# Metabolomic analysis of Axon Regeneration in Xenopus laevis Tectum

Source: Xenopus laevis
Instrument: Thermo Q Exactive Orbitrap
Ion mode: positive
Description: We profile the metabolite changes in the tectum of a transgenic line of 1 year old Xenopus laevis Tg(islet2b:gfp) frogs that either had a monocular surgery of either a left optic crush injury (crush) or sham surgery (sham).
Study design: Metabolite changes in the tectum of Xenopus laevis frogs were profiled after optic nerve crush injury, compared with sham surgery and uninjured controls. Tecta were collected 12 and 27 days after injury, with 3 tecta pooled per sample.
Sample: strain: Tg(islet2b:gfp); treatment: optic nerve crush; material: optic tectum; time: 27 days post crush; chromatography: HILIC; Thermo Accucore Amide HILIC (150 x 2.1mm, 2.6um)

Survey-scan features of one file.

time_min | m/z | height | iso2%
7.86 | 284.3300 | 2.8e5 | 3
7.86 | 74.0969 | 2.4e5 | -
8.07 | 284.3300 | 2.7e5 | -
8.26 | 284.3300 | 2.4e5 | -
8.33 | 104.1070 | 1.1e6 | -
8.33 | 284.3300 | 4.6e5 | -
8.33 | 113.1073 | 2.4e5 | -
8.33 | 102.0914 | 2.0e5 | -
8.37 | 104.1071 | 5.2e5 | -
8.51 | 284.3299 | 2.6e5 | 2
8.51 | 102.0914 | 1.7e5 | -
8.65 | 105.0423 | 5.5e5 | -
8.65 | 74.0969 | 1.7e5 | -
8.81 | 284.3300 | 2.6e5 | 2
8.82 | 113.1073 | 1.5e5 | -
8.84 | 105.0424 | 4.3e5 | -
8.95 | 104.1070 | 4.5e5 | -
9.00 | 74.0969 | 3.4e5 | -
9.00 | 102.0914 | 2.8e5 | -
9.00 | 284.3300 | 2.5e5 | 2
9.00 | 113.1073 | 2.4e5 | -
9.00 | 83.0607 | 1.6e5 | -
9.17 | 105.0423 | 1.3e6 | -
9.17 | 104.1070 | 1.2e6 | -
9.17 | 83.0607 | 1.7e5 | -
9.17 | 284.3300 | 1.6e5 | -
9.17 | 79.9901 | 1.5e5 | -
9.33 | 284.3300 | 1.6e5 | -
9.87 | 105.0423 | 2.6e5 | -
9.87 | 104.1070 | 2.5e5 | -
9.92 | 113.1072 | 1.8e5 | -
9.92 | 79.9901 | 1.5e5 | -
9.96 | 104.1070 | 4.5e5 | -
10.04 | 284.3301 | 1.5e5 | -
10.36 | 105.0424 | 1.7e5 | -
10.50 | 102.0914 | 2.7e5 | -
10.50 | 79.9900 | 1.7e5 | -
10.50 | 284.3298 | 1.7e5 | -
10.66 | 74.0969 | 1.9e5 | -
10.66 | 113.1073 | 1.7e5 | -
10.90 | 102.0914 | 1.9e5 | -
10.90 | 113.1073 | 1.6e5 | -
10.93 | 104.1070 | 1.6e5 | -
11.16 | 113.1073 | 1.6e5 | -
11.32 | 105.0424 | 1.6e5 | -
11.53 | 104.1071 | 2.2e5 | -
11.53 | 113.1073 | 2.1e5 | -
11.60 | 74.0969 | 2.9e5 | -
11.70 | 74.0969 | 3.1e5 | -
11.70 | 105.0423 | 2.9e5 | -
11.82 | 102.0914 | 3.4e5 | -
11.82 | 113.1072 | 3.1e5 | -
11.82 | 83.0607 | 3.0e5 | -
11.82 | 79.9901 | 1.7e5 | -
11.84 | 86.0967 | 1.6e5 | -
11.84 | 273.1660 | 1.5e5 | -
11.84 | 111.0916 | 1.5e5 | -
11.93 | 74.0969 | 6.7e5 | -
12.03 | 102.0913 | 8.9e5 | -
12.03 | 83.0606 | 7.4e5 | -
12.03 | 79.9900 | 4.5e5 | 8
12.03 | 273.1659 | 2.6e5 | -
12.03 | 86.0967 | 2.5e5 | -
12.03 | 111.0915 | 2.1e5 | -
12.03 | 105.1103 | 2.0e5 | -
12.03 | 313.1970 | 1.8e5 | -
12.03 | 102.1278 | 1.7e5 | -
12.03 | 255.1554 | 1.5e5 | -
12.05 | 74.0969 | 4.1e5 | -
12.09 | 102.0914 | 3.6e5 | -
12.12 | 104.1070 | 4.7e5 | -
12.12 | 74.0968 | 3.2e5 | -
12.19 | 102.0914 | 3.4e5 | 2
12.21 | 74.0968 | 1.0e6 | -
12.21 | 83.0607 | 2.6e5 | -
12.21 | 79.9901 | 2.1e5 | 7
12.21 | 86.0967 | 1.8e5 | -
12.23 | 113.1072 | 5.9e5 | -
12.23 | 83.0606 | 3.5e5 | -
12.23 | 273.1659 | 2.9e5 | -
12.23 | 298.3090 | 2.2e5 | 3
12.23 | 332.3295 | 2.0e5 | 4
12.23 | 282.3142 | 1.7e5 | -
12.23 | 255.1554 | 1.7e5 | -
12.23 | 304.2984 | 1.7e5 | -
12.23 | 313.1970 | 1.7e5 | -
12.23 | 256.2986 | 1.5e5 | -
12.23 | 279.0920 | 1.5e5 | -
12.28 | 105.0423 | 8.9e5 | -
12.38 | 102.0914 | 9.6e5 | -
12.38 | 83.0607 | 4.4e5 | -
12.38 | 86.0967 | 3.9e5 | -
12.38 | 273.1660 | 2.2e5 | -
12.38 | 79.9901 | 2.2e5 | -
12.38 | 298.3092 | 2.1e5 | -
12.38 | 332.3297 | 2.1e5 | -
12.38 | 105.1104 | 2.1e5 | -
12.38 | 102.1278 | 1.8e5 | -
12.38 | 282.3143 | 1.8e5 | -
12.38 | 304.2985 | 1.7e5 | -
12.38 | 256.2987 | 1.5e5 | -
12.38 | 88.1123 | 1.5e5 | -
12.45 | 113.1072 | 2.4e5 | -
12.54 | 102.0914 | 9.1e5 | -
12.54 | 86.0967 | 4.6e5 | -
12.54 | 88.1124 | 1.7e5 | -
12.61 | 105.0423 | 1.1e6 | -
12.61 | 113.1072 | 2.7e5 | -
12.61 | 83.0607 | 2.4e5 | -
12.61 | 273.1661 | 1.8e5 | -
12.61 | 102.1278 | 1.6e5 | -
12.61 | 79.9901 | 1.6e5 | -
12.61 | 256.2988 | 1.5e5 | -
12.70 | 105.0423 | 5.6e5 | -
12.78 | 217.1038 | 1.7e5 | -
12.78 | 279.0921 | 1.7e5 | 2
12.78 | 337.1448 | 1.6e5 | -
12.78 | 255.1555 | 1.6e5 | -
12.78 | 79.9900 | 1.5e5 | 29
12.80 | 102.0914 | 1.0e6 | -
12.80 | 83.0607 | 7.5e5 | -
12.80 | 86.0967 | 6.5e5 | -
12.80 | 113.1072 | 4.8e5 | -
12.80 | 298.3091 | 4.7e5 | 3
12.80 | 332.3296 | 4.5e5 | 3
12.80 | 282.3143 | 3.9e5 | 8
12.80 | 273.1660 | 3.6e5 | -
12.80 | 304.2985 | 3.3e5 | 2
12.80 | 102.1278 | 3.2e5 | -
12.80 | 256.2987 | 2.7e5 | -
12.80 | 167.1536 | 2.5e5 | 3
12.80 | 88.1123 | 2.5e5 | -
12.80 | 300.3248 | 2.2e5 | -
12.80 | 313.1971 | 2.0e5 | -
12.80 | 352.1809 | 1.7e5 | -
12.85 | 83.0607 | 2.0e5 | -
12.91 | 104.1070 | 1.1e6 | -
12.91 | 74.0968 | 5.4e5 | -
12.98 | 86.0967 | 1.2e6 | -
12.98 | 83.0607 | 7.5e5 | -
12.98 | 298.3093 | 7.3e5 | -
12.98 | 332.3298 | 7.0e5 | 4
12.98 | 113.1073 | 5.8e5 | -
12.98 | 282.3144 | 5.4e5 | -
12.98 | 304.2987 | 5.4e5 | -
12.98 | 105.1104 | 5.0e5 | -
12.98 | 88.1124 | 4.8e5 | -
12.98 | 273.1662 | 4.5e5 | -
12.98 | 102.1278 | 4.4e5 | -
12.98 | 167.1537 | 4.1e5 | 4
12.98 | 256.2988 | 4.1e5 | -
12.98 | 300.3249 | 3.1e5 | -
12.98 | 352.1811 | 3.1e5 | -
12.98 | 279.0923 | 2.8e5 | -
12.98 | 217.1039 | 2.6e5 | -
12.98 | 313.1972 | 2.2e5 | -
12.98 | 255.1557 | 2.2e5 | -
12.98 | 337.1450 | 1.9e5 | -
12.98 | 360.3609 | 1.7e5 | -
12.98 | 324.1499 | 1.7e5 | -
12.98 | 118.1225 | 1.7e5 | -
12.98 | 261.1299 | 1.6e5 | -
12.98 | 296.2937 | 1.6e5 | -
12.98 | 353.1439 | 1.5e5 | -
12.98 | 203.1748 | 1.5e5 | -
13.05 | 102.0914 | 6.5e5 | -
13.05 | 88.1123 | 2.4e5 | -
13.05 | 79.9900 | 2.3e5 | -
13.05 | 83.0607 | 2.2e5 | -
13.05 | 102.1278 | 2.2e5 | -
13.06 | 298.3091 | 6.8e5 | 2
13.06 | 332.3296 | 6.2e5 | 4
13.06 | 282.3143 | 5.0e5 | 4
13.06 | 304.2985 | 4.7e5 | 2
13.06 | 167.1536 | 4.4e5 | 3
13.06 | 273.1660 | 4.2e5 | -
13.06 | 256.2987 | 3.7e5 | -
13.06 | 105.0423 | 3.5e5 | -
13.06 | 113.1072 | 3.4e5 | -
13.06 | 300.3248 | 2.8e5 | -
13.06 | 279.0921 | 2.7e5 | -
13.06 | 352.1809 | 2.6e5 | -
13.06 | 217.1038 | 2.1e5 | -
13.06 | 313.1971 | 2.0e5 | -
13.06 | 337.1448 | 1.7e5 | -
13.06 | 360.3608 | 1.6e5 | -
13.06 | 353.1438 | 1.5e5 | -
13.06 | 146.1170 | 1.5e5 | -
13.06 | 118.1225 | 1.5e5 | -
13.06 | 263.0878 | 1.5e5 | 6
13.06 | 296.2935 | 1.4e5 | -
13.20 | 74.0968 | 6.8e5 | -
13.22 | 102.0914 | 8.7e5 | -
13.22 | 298.3091 | 4.1e5 | 2
13.22 | 88.1123 | 3.5e5 | -
13.22 | 105.1104 | 3.4e5 | -
13.22 | 332.3297 | 3.4e5 | 3
13.22 | 282.3143 | 3.1e5 | 6
13.22 | 83.0607 | 2.9e5 | -
13.22 | 102.1278 | 2.8e5 | 2
13.22 | 304.2985 | 2.6e5 | -
13.22 | 113.1072 | 2.5e5 | -
13.22 | 167.1536 | 2.4e5 | 3
13.22 | 273.1660 | 2.3e5 | -
13.22 | 256.2987 | 2.0e5 | -
13.22 | 352.1809 | 1.7e5 | 4
13.22 | 79.9901 | 1.7e5 | -
13.22 | 300.3248 | 1.6e5 | -
13.24 | 102.0914 | 8.5e5 | -
13.31 | 74.0968 | 1.1e6 | -
13.31 | 88.1123 | 1.6e5 | -
13.34 | 105.0422 | 3.3e5 | -
13.34 | 313.1970 | 1.6e5 | -
13.34 | 337.1448 | 1.4e5 | -
13.38 | 298.3091 | 9.2e5 | 2
13.38 | 332.3296 | 6.7e5 | 3
13.38 | 282.3142 | 6.4e5 | 7
13.38 | 105.1103 | 5.9e5 | -
13.38 | 167.1536 | 5.8e5 | 3
13.38 | 304.2984 | 5.4e5 | -
13.38 | 113.1072 | 5.2e5 | -
13.38 | 256.2987 | 4.4e5 | -
13.38 | 83.0607 | 3.8e5 | -
13.38 | 279.0921 | 3.8e5 | -
13.38 | 352.1808 | 3.7e5 | -
13.38 | 300.3247 | 3.6e5 | -
13.38 | 102.1278 | 3.4e5 | -
13.38 | 273.1659 | 3.4e5 | -
13.38 | 79.9901 | 2.6e5 | -
13.38 | 146.1170 | 2.3e5 | -
13.38 | 324.1497 | 2.2e5 | -
13.38 | 75.1002 | 2.0e5 | -
13.38 | 360.3608 | 1.9e5 | -
13.38 | 296.2934 | 1.9e5 | -
13.38 | 118.1224 | 1.9e5 | -
13.38 | 217.1038 | 1.9e5 | -
13.38 | 263.0877 | 1.8e5 | -
13.38 | 353.1437 | 1.7e5 | -
13.38 | 203.1746 | 1.7e5 | -
13.46 | 102.1278 | 4.2e5 | -
13.46 | 305.1559 | 4.0e5 | -
13.46 | 537.3379 | 2.0e5 | -
13.50 | 102.1279 | 1.1e6 | -
13.50 | 83.0608 | 1.0e6 | -
13.50 | 79.9901 | 9.8e5 | -
13.50 | 146.1171 | 9.7e5 | 4
13.50 | 324.1499 | 8.5e5 | -
13.50 | 296.2937 | 8.1e5 | -
13.50 | 353.1440 | 8.0e5 | 4
13.50 | 217.1040 | 8.0e5 | -
13.50 | 144.9817 | 7.8e5 | 47
13.50 | 263.0880 | 7.6e5 | -
13.50 | 203.1748 | 7.3e5 | -
13.50 | 360.3610 | 6.8e5 | -
13.50 | 313.1973 | 6.3e5 | -
13.50 | 118.1225 | 6.1e5 | -
13.50 | 337.1451 | 5.6e5 | -
13.50 | 215.1247 | 5.6e5 | -
13.50 | 261.1299 | 4.6e5 | -
13.50 | 312.2885 | 4.6e5 | -
13.50 | 255.1557 | 4.6e5 | -
13.50 | 153.1381 | 4.6e5 | -
13.50 | 132.1016 | 4.5e5 | 14
13.50 | 130.1587 | 4.3e5 | -
13.50 | 277.1131 | 4.2e5 | -
13.50 | 346.3091 | 4.2e5 | -
13.50 | 111.0917 | 3.7e5 | -
13.50 | 116.1069 | 3.7e5 | -
13.50 | 125.1071 | 3.4e5 | -
13.50 | 139.1226 | 3.4e5 | -
13.50 | 318.2780 | 3.3e5 | 17
13.50 | 270.2781 | 3.3e5 | -
13.50 | 100.1122 | 3.0e5 | -
13.50 | 155.1440 | 2.9e5 | -
13.50 | 103.0948 | 2.8e5 | -
13.50 | 196.2054 | 2.8e5 | -
13.50 | 280.2989 | 2.8e5 | -
13.50 | 193.1330 | 2.8e5 | -
13.50 | 119.1178 | 2.6e5 | -
13.50 | 314.3041 | 2.5e5 | -
13.50 | 597.3377 | 2.4e5 | -
13.50 | 330.3142 | 2.3e5 | -
13.50 | 254.2833 | 2.3e5 | -
13.50 | 532.3824 | 2.2e5 | -
13.50 | 349.1820 | 2.2e5 | -
13.50 | 226.9507 | 2.2e5 | -
13.50 | 493.3117 | 2.2e5 | -
13.50 | 302.2831 | 2.2e5 | -
13.50 | 182.1898 | 2.1e5 | -
13.50 | 158.1535 | 2.1e5 | -
13.50 | 318.2910 | 2.1e5 | 53
13.50 | 620.4347 | 2.0e5 | -
13.50 | 331.2078 | 1.9e5 | -
13.50 | 553.3117 | 1.9e5 | -
13.50 | 294.2781 | 1.9e5 | -
13.50 | 240.1797 | 1.9e5 | -
13.50 | 342.3354 | 1.9e5 | -
13.50 | 576.4085 | 1.9e5 | -
13.50 | 581.3640 | 1.8e5 | -
13.50 | 296.2421 | 1.8e5 | -
13.50 | 172.1690 | 1.8e5 | -
13.50 | 228.2678 | 1.8e5 | -
13.50 | 114.1277 | 1.7e5 | -
13.50 | 123.0789 | 1.7e5 | -
13.50 | 449.2857 | 1.7e5 | -
13.50 | 222.1692 | 1.7e5 | -
13.50 | 393.2079 | 1.7e5 | -
13.50 | 95.0606 | 1.7e5 | -
13.50 | 81.0451 | 1.7e5 | -
13.50 | 641.3639 | 1.7e5 | -
13.50 | 126.1275 | 1.7e5 | -
13.50 | 308.2420 | 1.6e5 | -
13.50 | 202.1795 | 1.6e5 | -
13.50 | 371.0909 | 1.5e5 | -
13.50 | 250.2004 | 1.5e5 | -
13.50 | 186.1846 | 1.5e5 | -
13.50 | 625.3901 | 1.5e5 | -
13.50 | 685.3900 | 1.4e5 | -
13.66 | 86.0967 | 1.2e6 | -
13.66 | 102.0914 | 9.6e5 | -
13.66 | 83.0607 | 4.6e5 | -
13.66 | 88.1123 | 4.3e5 | -
13.67 | 256.2988 | 1.1e6 | -
13.67 | 113.1072 | 1.0e6 | -
13.67 | 273.1660 | 9.8e5 | -
13.67 | 300.3248 | 9.2e5 | -
13.67 | 352.1809 | 9.1e5 | -
13.67 | 279.0922 | 8.5e5 | -
13.67 | 146.1170 | 6.3e5 | -
13.67 | 217.1038 | 5.9e5 | -
13.67 | 296.2936 | 5.6e5 | -
13.67 | 353.1438 | 5.2e5 | -
13.67 | 263.0878 | 4.8e5 | -
13.67 | 360.3609 | 4.7e5 | -
13.67 | 118.1225 | 4.3e5 | -
13.67 | 337.1449 | 4.2e5 | -
13.67 | 313.1971 | 4.1e5 | -
13.67 | 203.1747 | 3.8e5 | -
13.67 | 215.1246 | 3.6e5 | -
13.67 | 324.1498 | 3.4e5 | -
13.67 | 261.1298 | 3.4e5 | -
13.67 | 144.9817 | 3.4e5 | -
13.67 | 132.1015 | 3.1e5 | -
13.67 | 312.2883 | 3.1e5 | -
13.67 | 153.1381 | 2.9e5 | -
13.67 | 102.1278 | 2.9e5 | -
13.67 | 277.1129 | 2.6e5 | -
13.67 | 125.1071 | 2.6e5 | -
13.67 | 346.3089 | 2.5e5 | -
13.67 | 116.1069 | 2.4e5 | -
13.67 | 270.2780 | 2.2e5 | -
13.67 | 111.0916 | 2.2e5 | -
13.67 | 155.1439 | 2.2e5 | -
13.67 | 130.1587 | 2.2e5 | -
13.67 | 196.2052 | 2.2e5 | -
13.67 | 318.2778 | 1.8e5 | -
13.67 | 139.1225 | 1.8e5 | -
13.67 | 280.2987 | 1.8e5 | -
13.67 | 318.2909 | 1.7e5 | -
13.67 | 331.2076 | 1.7e5 | -
13.67 | 226.9506 | 1.7e5 | -
13.67 | 537.3375 | 1.6e5 | -
13.67 | 597.3375 | 1.6e5 | -
13.67 | 576.4082 | 1.5e5 | -
13.67 | 330.3141 | 1.5e5 | -
13.67 | 119.1177 | 1.5e5 | -
13.71 | 74.0967 | 3.4e5 | -
13.74 | 263.0879 | 1.2e6 | 5
13.74 | 118.1225 | 1.2e6 | -
13.74 | 360.3610 | 1.2e6 | -
13.74 | 353.1440 | 1.2e6 | -
13.74 | 324.1499 | 1.1e6 | -
13.74 | 203.1748 | 1.1e6 | -
13.74 | 75.1002 | 9.8e5 | -
13.74 | 313.1973 | 9.2e5 | -
13.74 | 111.0917 | 9.1e5 | -
13.74 | 153.1381 | 8.7e5 | -
13.74 | 337.1451 | 8.5e5 | -
13.74 | 87.1001 | 8.3e5 | -
13.74 | 125.1071 | 8.2e5 | -
13.74 | 215.1247 | 7.9e5 | -
13.74 | 132.1016 | 7.4e5 | 13
13.74 | 312.2884 | 7.4e5 | -
13.74 | 130.1587 | 7.3e5 | -
13.74 | 144.9817 | 7.3e5 | 48
13.74 | 261.1299 | 7.3e5 | -
13.74 | 277.1130 | 7.1e5 | -
13.74 | 305.1559 | 6.7e5 | -
13.74 | 116.1069 | 6.6e5 | -
13.74 | 100.1122 | 6.4e5 | -
13.74 | 346.3091 | 6.1e5 | -
13.74 | 255.1557 | 5.9e5 | -
13.74 | 103.0948 | 5.7e5 | -
13.74 | 139.1226 | 5.5e5 | -
13.74 | 280.2989 | 5.3e5 | -
13.74 | 155.1440 | 5.2e5 | -
13.74 | 119.1178 | 4.9e5 | -
13.74 | 270.2781 | 4.9e5 | -
13.74 | 196.2054 | 4.7e5 | -
13.74 | 226.9507 | 4.6e5 | -
